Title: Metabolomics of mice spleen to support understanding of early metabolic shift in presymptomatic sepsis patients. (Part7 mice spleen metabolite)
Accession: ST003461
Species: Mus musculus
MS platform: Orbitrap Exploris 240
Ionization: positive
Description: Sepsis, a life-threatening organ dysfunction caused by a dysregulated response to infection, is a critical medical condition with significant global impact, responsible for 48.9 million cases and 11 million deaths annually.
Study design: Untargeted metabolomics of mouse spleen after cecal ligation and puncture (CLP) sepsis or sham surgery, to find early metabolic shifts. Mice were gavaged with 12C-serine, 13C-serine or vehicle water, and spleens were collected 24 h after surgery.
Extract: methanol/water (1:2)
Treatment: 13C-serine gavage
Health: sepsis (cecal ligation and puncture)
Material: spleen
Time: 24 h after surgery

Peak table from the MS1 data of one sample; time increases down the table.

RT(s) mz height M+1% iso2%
387 876.704 1.2e6 87 -
387 512.584 1.2e6 - -
387 203.086 1.2e6 - -
387 742.395 1.2e6 141 -
387 702.167 9.2e5 - -
387 85.327 8.6e5 - -
387 555.362 8.5e5 - -
387 85.382 8.3e5 - -
387 768.539 7.5e5 - -
387 805.896 7.2e5 42 -
387 638.327 5.8e5 - -
387 796.408 4.6e5 70 -
387 525.283 4.6e5 - -
387 760.434 4.5e5 - -
387 730.136 3.1e5 - -
388 724.393 3.1e6 74 -
388 554.330 2.6e6 22 -
388 724.142 2.4e6 137 -
388 742.647 1.8e6 46 -
388 421.256 1.5e6 - -
388 763.398 1.2e6 - -
388 965.856 1.1e6 - -
388 579.716 1.0e6 - -
388 334.140 1.0e6 - -
388 494.258 9.9e5 - -
388 491.240 8.6e5 89 -
388 579.916 8.5e5 - -
388 642.665 8.1e5 158 -
388 813.416 6.5e5 - -
388 701.566 6.3e5 - -
388 474.262 6.2e5 - -
388 584.085 5.6e5 - -
388 420.711 5.6e5 - -
388 705.390 5.1e5 89 -
388 583.377 4.9e5 67 -
388 609.839 4.6e5 - -
388 444.318 3.8e5 - -
388 596.834 3.1e6 - -
388 596.584 2.5e6 71 -
388 644.340 1.5e6 72 -
388 652.854 1.4e6 68 -
388 316.223 1.1e6 - -
388 802.770 9.7e5 76 -
388 583.835 9.0e5 - -
388 600.823 6.6e5 48 -
388 733.906 6.5e5 - -
388 736.855 5.5e5 - -
388 570.294 5.4e5 - -
389 567.290 3.0e6 89 -
389 818.788 2.4e6 128 -
389 314.090 2.3e6 - -
389 595.664 1.9e6 102 -
389 159.092 1.6e6 - -
389 718.880 1.1e6 32 -
389 324.155 1.0e6 - -
389 346.137 9.9e5 - -
389 614.344 9.2e5 - -
389 267.168 7.8e5 - -
389 249.127 5.2e5 - -
389 547.329 5.0e5 - -
389 726.125 4.8e5 - -
389 615.323 3.9e5 - -
389 772.401 3.8e5 - -
389 359.229 3.4e5 - -
390 609.307 2.7e6 - -
390 356.161 1.6e6 - -
390 688.844 1.2e6 - -
390 185.128 1.1e6 - -
390 848.810 1.1e6 - -
390 597.882 9.1e5 - -
390 513.275 9.0e5 - -
390 849.144 6.7e5 - -
390 117.070 6.7e5 - -
390 636.860 6.5e5 - -
390 769.405 6.2e5 - -
390 581.786 5.7e5 - -
390 768.651 5.1e5 122 -
390 612.654 4.8e5 67 -
390 420.005 4.7e5 - -
390 504.795 4.5e5 - -
390 545.771 4.5e5 - -
390 849.476 3.7e5 - -
390 569.377 2.4e6 - -
390 538.269 2.2e6 - -
390 373.281 1.9e6 - -
390 600.337 1.6e6 73 -
390 776.103 1.6e6 131 -
390 748.134 1.5e6 65 -
390 559.671 1.3e6 78 -
390 747.883 1.1e6 123 -
390 421.212 9.1e5 - -
390 732.367 8.2e5 63 -
390 316.127 6.7e5 - -
390 683.376 5.7e5 - -
390 598.709 4.7e5 - -
390 910.831 4.6e5 - -
390 585.832 4.6e5 - -
390 616.335 4.3e5 - -
390 815.418 2.9e5 - -
391 528.935 2.9e6 79 -
391 646.034 2.3e6 99 -
391 227.175 2.3e6 - -
391 790.661 1.7e6 75 -
391 320.124 1.3e6 - -
391 790.410 1.2e6 146 -
391 792.900 1.0e6 91 -
391 632.730 9.0e5 - -
391 632.931 7.9e5 - -
391 632.530 7.5e5 - -
391 799.781 7.2e5 128 -
391 635.533 5.3e5 - -
391 679.872 5.0e5 - -
391 472.800 4.5e5 - -
391 578.803 4.2e5 - -
391 772.903 4.1e5 - -
391 633.131 3.8e5 - -
391 600.588 3.3e5 - -
391 773.151 3.0e5 - -
392 401.287 2.8e6 18 -
392 309.145 2.6e6 - -
392 533.348 2.2e6 53 -
392 618.098 1.8e6 43 -
392 617.847 1.8e6 84 -
392 823.460 1.5e6 149 -
392 166.086 1.5e6 - -
392 72.081 1.2e6 - -
392 409.242 1.0e6 - -
392 495.293 8.5e5 - -
392 409.724 8.5e5 - -
392 666.430 7.8e5 - -
392 837.427 7.4e5 - -
392 794.165 6.8e5 - -
392 446.259 6.7e5 - -
392 355.901 6.4e5 - -
392 653.317 6.0e5 - -
392 527.290 5.8e5 - -
392 174.149 5.3e5 - -
392 528.482 4.9e5 - -
392 594.836 4.8e5 - -
392 350.172 3.5e5 - -
392 836.925 3.2e5 - -
392 770.668 2.9e6 59 -
392 617.137 1.9e6 - -
392 614.076 1.8e6 - -
392 613.826 1.5e6 93 -
392 451.219 1.5e6 27 -
392 616.936 1.4e6 - -
392 694.852 1.1e6 47 -
392 617.338 1.1e6 - -
392 616.735 1.0e6 - -
392 818.098 1.0e6 123 -
392 571.962 9.7e5 101 -
392 695.104 9.5e5 - -
392 717.705 8.1e5 114 -
392 837.177 6.2e5 76 -
392 665.846 5.6e5 104 -
392 617.538 5.6e5 - -
392 614.577 5.5e5 - -
392 674.331 4.9e5 - -
392 528.683 4.8e5 - -
392 73.401 4.6e5 - -
392 457.245 4.5e5 - -
392 925.800 4.1e5 163 -
392 887.457 4.0e5 192 -
392 487.290 3.9e5 - -
392 416.250 3.8e5 - -
392 936.447 3.6e5 87 -
392 898.439 3.5e5 - -
392 627.312 3.2e5 - -
392 473.201 3.1e5 - -
393 642.833 2.8e6 42 -
393 642.583 1.9e6 96 -
393 631.717 1.1e6 101 -
393 381.724 1.0e6 49 -
393 856.440 9.8e5 131 -
393 392.218 9.3e5 - -
393 702.838 8.8e5 - -
393 485.251 8.0e5 - -
393 702.588 7.0e5 - -
393 334.732 6.1e5 - -
393 693.872 5.7e5 68 -
393 449.239 4.3e5 - -
393 569.402 3.9e5 - -
393 787.911 3.5e5 - -
394 580.294 2.5e6 79 -
394 320.161 1.4e6 - -
394 285.124 1.2e6 - -
394 164.074 1.1e6 - -
394 345.213 8.2e5 - -
394 590.969 6.3e5 106 -
394 503.324 5.6e5 - -
394 870.438 5.1e5 - -
394 334.176 2.1e6 - -
394 253.152 1.5e6 - -
394 347.171 1.4e6 - -
394 575.778 1.4e6 - -
394 651.916 1.3e6 67 -
394 434.947 1.2e6 58 -
394 554.986 1.1e6 79 -
394 364.187 8.8e5 - -
